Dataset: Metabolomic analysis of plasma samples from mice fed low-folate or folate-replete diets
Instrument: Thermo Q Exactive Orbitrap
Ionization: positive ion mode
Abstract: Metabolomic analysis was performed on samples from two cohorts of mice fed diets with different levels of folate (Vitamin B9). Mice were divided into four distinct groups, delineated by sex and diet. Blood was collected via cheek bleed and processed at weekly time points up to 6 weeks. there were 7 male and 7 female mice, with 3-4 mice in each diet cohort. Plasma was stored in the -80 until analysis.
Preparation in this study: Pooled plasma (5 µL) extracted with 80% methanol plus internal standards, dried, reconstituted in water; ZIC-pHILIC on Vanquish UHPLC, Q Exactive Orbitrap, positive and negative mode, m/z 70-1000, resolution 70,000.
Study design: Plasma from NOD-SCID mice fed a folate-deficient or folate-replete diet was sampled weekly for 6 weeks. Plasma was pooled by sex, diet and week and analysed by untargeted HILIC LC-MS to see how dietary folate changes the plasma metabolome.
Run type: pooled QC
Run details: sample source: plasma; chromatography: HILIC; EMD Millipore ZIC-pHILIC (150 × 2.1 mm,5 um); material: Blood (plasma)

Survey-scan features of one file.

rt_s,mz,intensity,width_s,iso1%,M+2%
14,149.023,1.7e6,11,-,-
25,85.076,1.7e6,7,-,-
28,149.023,1.7e6,10,-,-
29,125.071,2.6e6,19,-,-
39,85.076,3.0e6,5,4,-
45,149.023,1.7e6,16,-,-
56,149.023,1.7e6,9,-,-
57,85.076,2.6e6,4,-,-
57,112.087,1.1e6,51,-,-
69,149.023,1.8e6,22,-,-
92,885.365,5.4e6,8,54,16
92,902.393,4.8e6,8,65,19
92,627.533,3.9e6,8,46,11
92,904.589,3.3e6,8,61,22
92,887.562,1.7e6,8,44,17
92,869.370,1.6e6,9,59,18
92,87.398,1.4e6,28,-,-
93,636.477,1.5e6,12,73,-
93,665.499,1.2e6,8,81,-
94,830.568,3.6e6,14,52,-
94,90.066,2.0e6,6,-,-
94,607.457,1.6e6,8,63,-
94,578.436,1.6e6,10,77,-
94,854.567,1.4e6,13,50,-
94,549.416,1.1e6,9,71,-
96,804.552,3.2e6,15,59,-
96,89.729,2.2e6,16,-,-
97,832.584,1.3e7,16,56,-
97,756.551,8.4e6,17,50,-
97,89.618,4.7e6,16,-,-
97,781.554,4.6e6,18,-,-
97,86.950,1.2e6,20,-,-
97,89.616,1.2e6,16,-,-
97,84.395,1.1e6,22,-,-
97,792.588,1.1e6,15,-,-
98,782.567,1.0e8,18,49,-
98,806.567,9.2e7,17,50,-
98,834.599,3.0e7,18,49,20
98,86.951,5.2e6,18,-,-
98,84.396,4.9e6,17,-,-
98,87.063,2.5e6,18,-,-
98,796.582,1.7e6,14,54,-
98,758.495,1.4e6,9,43,-
98,92.732,1.4e6,17,-,-
98,89.842,1.3e6,18,-,-
98,744.552,1.3e6,22,50,-
98,84.620,1.1e6,7,-,-
99,794.603,1.3e6,16,55,-
99,768.587,1.1e6,18,-,-
100,758.567,2.1e8,18,47,-
100,780.551,9.6e6,17,-,-
100,772.583,3.3e6,20,50,28
100,701.557,1.8e6,17,-,-
100,399.250,1.6e6,13,22,-
100,90.177,1.4e6,17,-,-
100,820.583,1.1e6,17,-,-
101,786.598,1.1e8,21,50,18
101,760.580,7.3e7,21,40,11
101,784.582,6.7e7,18,45,-
101,810.599,5.8e7,21,51,-
101,282.279,4.0e7,14,18,3
101,84.284,1.1e7,17,-,-
101,87.399,5.1e6,21,-,-
101,125.000,2.9e6,10,-,-
101,90.066,2.8e6,14,-,-
101,87.175,2.7e6,13,-,-
101,84.283,2.7e6,18,-,-
101,310.310,2.0e6,10,29,-
101,87.287,1.4e6,17,-,-
102,393.285,3.5e7,14,23,3
102,376.259,2.3e7,14,23,4
102,280.263,2.0e7,16,20,-
102,703.573,5.1e6,18,39,13
102,732.552,3.1e6,17,48,-
102,84.508,2.6e6,16,-,-
102,87.511,2.5e6,21,-,-
102,837.614,2.1e6,18,55,24
102,256.263,1.6e6,13,-,-
102,279.232,1.6e6,16,27,-
102,800.614,1.5e6,20,47,-
102,84.620,1.3e6,13,-,-
104,734.568,2.5e6,21,-,-
105,549.375,1.4e6,21,-,-
106,239.164,3.8e6,8,15,-
106,263.237,3.1e6,15,-,-
106,585.270,2.9e6,10,27,-
107,568.339,5.6e7,21,-,-
107,184.073,1.9e7,32,5,-
107,115.112,5.1e6,3,-,-
107,550.387,3.3e6,22,29,-
107,125.000,3.3e6,21,-,-
107,149.023,2.0e6,728,-,-
107,552.403,2.0e6,22,29,-
107,735.572,1.5e6,22,-,-
107,254.248,1.4e6,15,-,-
107,219.195,1.3e6,10,-,-
107,344.243,1.3e6,13,21,-
107,527.380,1.1e6,20,-,-
108,546.356,2.3e7,23,34,-
109,280.136,4.5e6,15,-,-
109,316.284,1.5e6,15,21,-
109,426.357,1.1e6,20,-,-
110,524.371,1.2e8,23,29,5
110,544.340,9.3e7,21,30,-
110,569.342,1.7e7,21,21,-
110,510.355,3.5e6,22,-,-
110,548.373,3.2e6,20,-,-
110,298.274,2.4e6,17,-,-
110,294.242,1.6e6,17,-,-
110,252.232,1.5e6,16,-,-
112,520.340,2.7e8,21,29,-
112,522.356,1.1e8,22,29,-
112,191.164,8.5e7,8,11,-
112,115.112,2.0e7,8,8,-
112,173.154,5.9e6,8,8,8
112,296.258,3.3e6,20,18,-
112,208.191,2.9e6,8,-,-
112,478.292,2.5e6,21,30,-
112,156.138,2.3e6,9,-,-
112,100.076,1.7e6,10,-,-
112,278.247,1.6e6,20,24,-
112,538.387,1.6e6,23,-,-
112,253.143,1.3e6,9,-,-
113,542.323,6.1e6,22,30,-
113,117.091,3.3e6,10,-,-
113,228.196,3.0e6,16,-,-
113,526.292,2.4e6,18,-,-
113,269.099,1.5e6,21,-,-
113,508.339,1.3e6,18,39,-
113,163.075,1.2e6,13,-,-
114,502.293,2.4e6,21,-,-
115,237.148,2.3e6,13,-,-
115,520.381,1.6e6,10,-,-
115,296.131,1.6e6,10,-,-
115,520.308,1.4e6,13,-,-
115,482.360,1.4e6,18,-,-
115,991.671,1.3e6,17,-,-
116,496.339,3.0e8,21,28,5
116,494.324,1.1e7,20,30,-
116,482.324,2.8e6,20,-,-
116,613.350,2.8e6,10,43,27
116,454.293,2.0e6,20,25,-
116,251.185,1.6e6,8,-,-
116,511.359,1.1e6,21,-,-
117,468.308,1.8e6,15,35,-
117,370.295,1.3e6,14,-,-
117,564.357,1.2e6,13,-,-
118,518.323,4.9e6,28,33,-
118,496.310,1.6e6,12,-,-
120,238.099,2.1e8,13,14,32
120,476.306,4.2e6,10,23,-
120,235.090,1.2e6,12,-,-
121,220.089,2.3e6,13,13,27
121,85.076,1.7e6,8,-,-
122,149.117,1.8e7,6,6,-
122,432.280,7.3e6,9,19,-
122,131.107,3.0e6,7,-,-
122,89.059,1.7e6,23,-,-
123,125.015,1.4e7,9,7,34
123,114.091,2.9e6,3,-,-
123,371.227,1.6e6,7,-,-
123,343.295,1.4e6,12,-,-
123,172.133,1.2e6,219,-,-
124,226.180,4.2e7,7,14,-
124,207.057,2.3e7,13,13,31
124,388.253,1.3e7,8,18,3
124,179.062,5.8e6,12,13,30
124,198.185,2.5e6,7,-,-
124,180.175,2.3e6,7,-,-
124,208.170,1.4e6,7,-,-
124,193.143,1.3e6,7,-,-
125,224.084,7.0e7,12,13,33
125,244.191,1.5e7,6,14,-
125,135.095,2.1e6,6,-,-
125,135.143,1.4e6,8,-,-
127,344.227,1.6e7,7,14,24
127,130.086,1.3e7,7,-,-
127,327.201,4.6e6,7,13,-
127,90.063,2.0e6,8,-,-
128,135.102,3.9e8,7,7,1
128,89.060,5.3e7,7,1,-
128,73.065,3.4e7,7,5,-
128,117.091,2.4e7,7,6,-
128,114.091,2.3e7,7,5,-
128,152.128,1.1e7,7,7,2
128,312.218,4.5e6,6,9,-
128,533.325,1.3e6,8,35,-
129,283.175,1.8e7,6,14,-
129,300.201,1.7e7,6,12,-
129,254.094,8.6e6,16,17,34
129,212.164,6.3e6,6,14,-
129,253.100,2.0e6,6,-,-
129,102.091,1.2e6,6,-,-
130,302.196,2.5e8,6,17,2
130,239.149,6.3e7,6,12,1
130,248.222,1.6e7,8,15,-
130,256.175,8.5e6,6,10,-
130,192.159,4.0e6,6,8,-
130,188.074,2.7e6,5,-,-
130,265.164,1.9e6,5,-,-
130,230.140,1.8e6,13,13,-
130,230.175,1.7e6,6,-,-
130,380.255,1.1e6,8,-,-
130,170.154,1.1e6,6,-,-
131,218.102,1.4e7,9,11,-
131,414.131,9.7e6,5,21,30
131,827.748,7.8e6,12,105,-
131,198.149,6.4e6,5,12,-
131,130.050,6.4e6,9,4,-
131,833.423,2.8e6,12,141,-
131,133.086,2.8e6,12,-,-
131,222.058,2.5e6,5,-,-
131,172.060,2.1e6,11,-,-
131,226.144,2.0e6,6,15,-
131,310.201,1.8e6,5,-,-
131,216.159,1.6e6,5,-,-
131,177.112,1.5e6,12,-,-
131,184.170,1.2e6,14,-,-
131,172.097,1.2e6,11,-,-
132,117.091,9.6e6,5,-,-
132,402.212,2.2e6,6,-,-
135,829.084,1.4e6,15,-,-
137,195.123,2.0e7,14,9,-
138,144.982,4.9e6,23,-,-
139,240.078,2.1e7,14,13,33
141,195.057,1.7e6,15,14,32
142,221.111,2.1e7,19,13,4
142,246.206,7.8e6,22,14,-
142,247.166,2.8e6,23,16,-
142,184.133,1.9e6,41,-,-
143,114.091,5.0e6,11,-,-
143,125.071,2.7e6,32,-,-
152,138.091,1.4e6,12,-,-
153,194.081,4.5e6,30,-,-
157,144.982,5.4e6,18,-,-
158,151.096,9.6e6,14,7,-
158,89.060,2.7e6,20,-,-
158,168.123,1.3e6,14,9,-
163,144.982,5.5e6,7,-,-
163,125.071,2.7e6,15,-,-
164,253.191,2.3e6,23,14,-
170,204.087,2.7e6,33,10,-
171,202.180,1.3e8,19,12,1
175,85.076,3.7e6,5,-,-
175,103.087,1.1e6,6,-,-
180,124.112,2.4e6,7,-,-
181,123.055,7.1e7,11,-,-
181,400.115,1.7e6,31,20,33
183,154.050,2.5e6,11,10,-
183,136.039,2.0e6,11,9,-
184,124.059,4.9e6,12,4,-
186,246.170,3.2e6,26,14,-
186,430.126,2.7e6,33,23,30
186,190.050,1.2e6,17,-,-
187,125.096,1.5e6,14,-,-
189,247.108,2.3e6,18,14,-
191,153.066,1.1e7,18,7,-
191,239.175,4.1e6,23,14,-
193,170.118,1.7e7,27,10,-
193,144.982,7.4e6,44,-,-
193,188.128,4.4e6,29,-,-
195,210.110,1.8e6,27,-,-
196,148.097,6.7e6,13,6,-
196,142.123,6.0e6,27,10,-
196,153.091,1.5e6,30,-,-
197,130.086,1.4e7,13,7,-
197,124.112,3.3e6,26,-,-
197,125.096,1.7e6,13,8,-
200,116.071,1.2e6,8,-,-
202,85.076,3.0e6,5,-,-
202,112.087,1.3e6,146,-,-
211,116.071,7.8e6,13,6,-
212,134.081,2.3e7,13,5,-
212,106.086,7.2e6,13,4,-
212,88.076,1.5e6,22,5,-
212,156.063,1.1e6,13,7,-
217,154.061,1.5e6,19,7,-
221,139.050,1.4e6,17,-,-
223,121.040,2.1e6,17,5,-
224,232.154,1.6e7,26,12,1
230,150.055,1.2e6,13,9,-
231,85.076,1.9e6,5,-,-
231,168.066,1.5e6,13,8,-
242,206.081,1.3e6,13,13,-
244,134.060,5.8e6,12,10,-
248,156.102,7.3e6,27,9,-
248,174.113,2.6e6,29,10,-
248,114.055,1.1e6,5,-,-
249,128.107,2.7e6,29,8,-
249,139.075,2.4e6,27,-,-
261,139.050,8.3e6,8,6,-
262,114.055,3.4e6,21,-,-
264,124.087,4.2e6,129,-,-
269,117.085,1.3e6,4,-,-
273,125.071,2.7e6,92,-,-
275,220.118,6.7e6,32,-,-
278,176.092,7.4e7,19,8,1
278,125.071,2.9e6,5,-,-
278,84.044,2.0e6,20,-,-
279,130.050,1.2e7,26,6,-
279,258.170,9.8e6,13,14,1
279,130.086,5.4e6,26,7,-
279,219.142,1.6e6,24,10,-
280,166.072,1.8e6,19,-,-
280,159.065,1.4e6,28,-,-
281,114.066,5.6e7,16,5,-
282,117.085,2.9e7,14,4,-
282,218.139,1.5e7,24,-,-
288,144.982,7.8e6,81,-,-
290,166.086,2.6e7,6,-,-
290,176.113,1.0e7,6,-,-
290,226.082,2.8e6,18,11,-
291,162.076,2.8e6,17,7,-
295,158.118,8.0e6,19,9,-
297,118.065,1.4e6,7,10,13
299,167.090,8.5e6,8,-,-
299,121.084,5.9e6,8,5,-
299,128.101,2.7e6,8,-,-
301,166.086,9.2e7,17,10,-
301,114.066,2.6e6,13,-,-
301,229.155,1.9e6,25,14,-
301,103.054,1.5e6,18,9,-
303,120.081,8.3e7,19,0,-
303,212.095,7.7e7,193,7,4
303,176.113,4.4e7,19,-,-
303,121.084,6.2e6,11,5,-
303,175.110,3.2e6,19,-,-
303,128.101,3.0e6,11,-,-
303,118.065,1.8e6,13,-,-
303,111.081,1.7e6,18,-,-
303,413.137,1.6e6,23,20,6
303,149.060,1.4e6,18,13,-
304,129.105,4.3e7,19,-,-
304,834.092,1.5e6,39,-,-
304,131.049,1.2e6,17,-,-
304,829.084,1.1e6,38,-,-
307,827.748,3.9e6,51,53,-
307,833.424,1.5e6,42,56,-
308,144.982,8.5e6,19,-,-
310,120.102,4.3e6,11,5,-
317,144.982,9.3e6,21,-,-
317,142.086,2.1e6,26,-,-
318,125.060,1.2e6,24,-,-
320,125.071,2.8e6,153,-,-
323,112.051,7.3e6,16,5,9
323,146.980,4.0e6,195,-,-
326,139.119,1.2e6,5,-,-
330,86.096,6.5e6,6,-,-
336,262.165,1.1e6,25,16,-
337,86.096,2.0e7,5,-,-
337,145.105,1.6e6,16,-,-
337,102.066,1.1e6,14,-,-
338,144.102,2.0e7,18,0,-
339,86.096,3.0e7,7,-,-
339,247.166,2.1e6,306,16,-
341,139.119,1.3e7,8,-,-
343,209.092,1.4e6,16,11,-
344,132.102,7.2e7,17,7,-
344,87.100,1.8e6,17,-,-
345,86.096,3.2e7,12,0,-
345,92.110,5.9e6,10,-,-
345,120.081,1.4e6,15,-,-
347,834.092,1.1e6,50,-,-
349,827.748,3.0e6,49,146,-
349,828.751,1.9e6,51,-,-
349,835.410,1.2e6,23,-,-
351,76.076,2.0e7,5,4,-
351,144.982,8.5e6,19,6,-
353,151.144,1.4e6,14,7,-
354,76.076,2.0e7,8,-,-
354,137.046,1.5e6,5,-,-
356,118.087,4.0e6,7,-,-
357,204.123,2.4e8,17,10,1
357,85.028,1.9e6,17,5,-
358,202.119,2.4e6,19,11,80
358,145.050,1.3e6,18,-,-
361,271.140,1.1e6,22,17,-
363,162.076,8.6e6,15,7,-
363,833.758,1.8e6,29,-,-
365,124.087,5.4e6,85,-,-
365,130.086,1.7e6,28,9,-
365,168.077,1.3e6,18,-,-
367,86.096,3.5e7,11,6,-
368,132.095,1.1e6,18,-,-
368,811.603,1.1e6,103,79,-
370,139.119,2.0e7,16,-,-
370,92.110,1.1e7,12,-,-
370,118.091,2.6e6,15,-,-
370,118.081,1.1e6,14,-,-
371,137.046,6.5e7,16,-,-
371,135.102,8.1e6,22,-,-
371,783.571,1.4e6,101,-,-
372,118.086,3.5e8,15,6,-
372,291.070,1.1e7,16,10,2
372,307.044,4.3e6,16,13,8
372,559.150,1.9e6,13,30,-
372,235.165,1.5e6,12,14,-
372,119.083,1.4e6,14,-,-
373,269.088,8.1e6,19,12,-
373,133.032,4.5e6,5,-,-
